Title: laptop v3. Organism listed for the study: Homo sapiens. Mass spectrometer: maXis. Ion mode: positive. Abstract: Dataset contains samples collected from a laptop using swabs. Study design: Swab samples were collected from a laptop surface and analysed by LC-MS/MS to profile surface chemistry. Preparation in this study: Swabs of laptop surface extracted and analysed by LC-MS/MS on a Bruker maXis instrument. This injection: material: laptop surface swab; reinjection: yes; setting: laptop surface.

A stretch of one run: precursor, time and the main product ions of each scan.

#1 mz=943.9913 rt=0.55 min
[138.9803 (97) / 252.7701 (76) / 290.2056 (146) / 320.0287 (112) / 376.4620 (143) / 405.7730 (81) / 540.0408 (123) / 558.2311 (91) / 584.7010 (81) / 586.3321 (81) / 628.6201 (115) / 664.6635 (86) / 683.3349 (97) / 684.7546 (78) / 707.8932 (89) / 811.3344 (83) / 832.8274 (76) / 834.9347 (97) / 875.6030 (123) / 915.0355 (76) / 940.7347 (102) / 943.9976 (999)]

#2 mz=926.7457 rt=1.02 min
[129.9884 (32) / 199.1023 (35) / 353.9424 (30) / 443.8655 (33) / 544.8893 (30) / 647.9146 (32) / 744.9815 (40) / 762.6696 (29) / 774.1232 (30) / 780.2875 (31) / 790.0156 (30) / 790.0715 (32) / 832.7236 (37) / 873.4796 (30) / 905.7296 (30) / 920.3719 (30) / 921.0356 (33) / 922.0081 (422) / 922.7562 (47) / 923.0091 (999) / 924.0135 (405) / 925.0261 (43)]

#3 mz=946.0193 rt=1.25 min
[132.9912 (29) / 196.9450 (28) / 423.1543 (30) / 431.0813 (29) / 466.5392 (46) / 496.2104 (29) / 537.3406 (31) / 580.7167 (34) / 620.8962 (32) / 643.8263 (30) / 681.9109 (29) / 695.1006 (34) / 722.8370 (30) / 730.6417 (38) / 744.0482 (29) / 752.8717 (29) / 820.6376 (29) / 836.2101 (29) / 926.9105 (37) / 943.9940 (999) / 944.1108 (47) / 944.2067 (46)]

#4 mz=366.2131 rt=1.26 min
[105.0308 (637) / 117.9870 (603) / 133.9906 (620) / 138.9567 (654) / 155.0851 (826) / 233.2277 (895) / 235.0868 (706) / 239.1345 (999) / 244.1293 (706) / 245.0747 (999) / 249.1412 (603) / 253.0704 (826) / 259.0713 (844) / 273.0425 (844) / 281.1183 (689) / 285.3481 (637) / 309.1698 (724) / 321.0965 (981) / 323.2343 (758) / 341.2384 (689) / 347.1630 (671) / 363.6671 (792)]

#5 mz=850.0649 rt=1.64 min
[133.0052 (118) / 217.0773 (112) / 267.0113 (156) / 287.9881 (104) / 347.0525 (88) / 374.7552 (120) / 435.7723 (82) / 461.0290 (96) / 462.9821 (85) / 552.0430 (145) / 600.8126 (93) / 634.8831 (134) / 655.9730 (107) / 680.8948 (110) / 728.0118 (96) / 732.0734 (93) / 784.0092 (120) / 807.6749 (71) / 808.0063 (999) / 808.9073 (68) / 808.9874 (296) / 809.9991 (96)]

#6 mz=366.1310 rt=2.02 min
[123.0798 (560) / 207.1046 (394) / 209.0759 (500) / 229.0741 (484) / 231.1644 (484) / 233.0447 (651) / 234.1123 (545) / 237.9584 (484) / 243.1013 (651) / 254.2010 (530) / 257.0113 (560) / 267.0565 (772) / 270.9209 (560) / 281.1798 (999) / 296.8519 (606) / 297.1020 (636) / 299.1758 (621) / 307.0025 (439) / 323.2810 (424) / 333.2600 (560) / 362.8715 (484) / 364.2212 (666)]

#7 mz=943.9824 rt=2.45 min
[250.1437 (32) / 321.1396 (37) / 343.0079 (35) / 376.9793 (31) / 413.2656 (33) / 451.9796 (33) / 498.5080 (36) / 503.4035 (35) / 507.4939 (29) / 560.9737 (29) / 634.9828 (33) / 644.7658 (44) / 686.0876 (32) / 695.3530 (35) / 811.0458 (29) / 818.1171 (40) / 858.0582 (30) / 885.5516 (29) / 902.9799 (35) / 908.0065 (43) / 940.9886 (67) / 943.9905 (999)]

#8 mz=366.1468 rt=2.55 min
[49.0199 (777) / 58.0331 (981) / 115.0615 (777) / 175.0380 (814) / 176.9108 (981) / 191.9707 (814) / 193.2014 (703) / 197.0846 (851) / 218.0742 (759) / 229.2005 (740) / 229.8723 (759) / 233.0790 (999) / 243.0916 (814) / 250.1561 (814) / 272.7699 (833) / 288.2813 (777) / 301.1324 (703) / 302.1443 (721) / 320.3844 (814) / 344.2313 (814) / 363.1025 (703) / 364.1718 (833)]

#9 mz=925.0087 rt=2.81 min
[229.9198 (35) / 247.9301 (29) / 250.9142 (31) / 299.9337 (20) / 320.9140 (22) / 321.9293 (82) / 339.9500 (33) / 341.9326 (27) / 433.9388 (22) / 451.9572 (29) / 545.9501 (32) / 565.9611 (61) / 657.9758 (30) / 677.9717 (127) / 789.9878 (138) / 790.9965 (40) / 922.0106 (999) / 922.2009 (22) / 923.0137 (281) / 923.1217 (22)]

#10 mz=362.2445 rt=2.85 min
[105.0371 (518) / 110.9337 (445) / 110.9882 (518) / 133.1015 (614) / 163.0763 (999) / 169.9614 (409) / 213.1722 (445) / 237.1556 (457) / 239.0918 (481) / 243.0994 (566) / 250.0777 (542) / 256.2565 (301) / 263.9819 (626) / 273.1513 (409) / 278.8297 (481) / 283.1393 (337) / 293.1467 (518) / 299.1863 (289) / 317.1966 (385) / 318.9200 (518) / 345.3911 (301) / 360.2379 (518)]

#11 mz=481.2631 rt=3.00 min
[72.9587 (110) / 107.8723 (83) / 143.8846 (83) / 164.9389 (88) / 165.0207 (102) / 179.0304 (110) / 203.0698 (119) / 206.0845 (119) / 242.8606 (86) / 243.0869 (110) / 249.1447 (112) / 258.1667 (88) / 271.0063 (112) / 295.1212 (138) / 301.8819 (131) / 322.8988 (153) / 327.9060 (126) / 350.8968 (105) / 441.1180 (76) / 445.1405 (102) / 472.9093 (95) / 481.2583 (999)]

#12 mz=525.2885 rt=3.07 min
[174.0426 (115) / 212.9343 (139) / 221.0533 (86) / 223.0979 (98) / 249.1166 (84) / 252.8969 (149) / 260.1932 (106) / 287.0205 (94) / 295.1555 (115) / 303.9274 (94) / 304.1874 (91) / 306.8497 (96) / 308.8628 (113) / 324.2260 (96) / 342.8646 (115) / 365.1355 (122) / 406.4186 (110) / 421.1899 (86) / 430.8922 (98) / 440.8260 (86) / 493.7825 (94) / 525.2884 (999)]
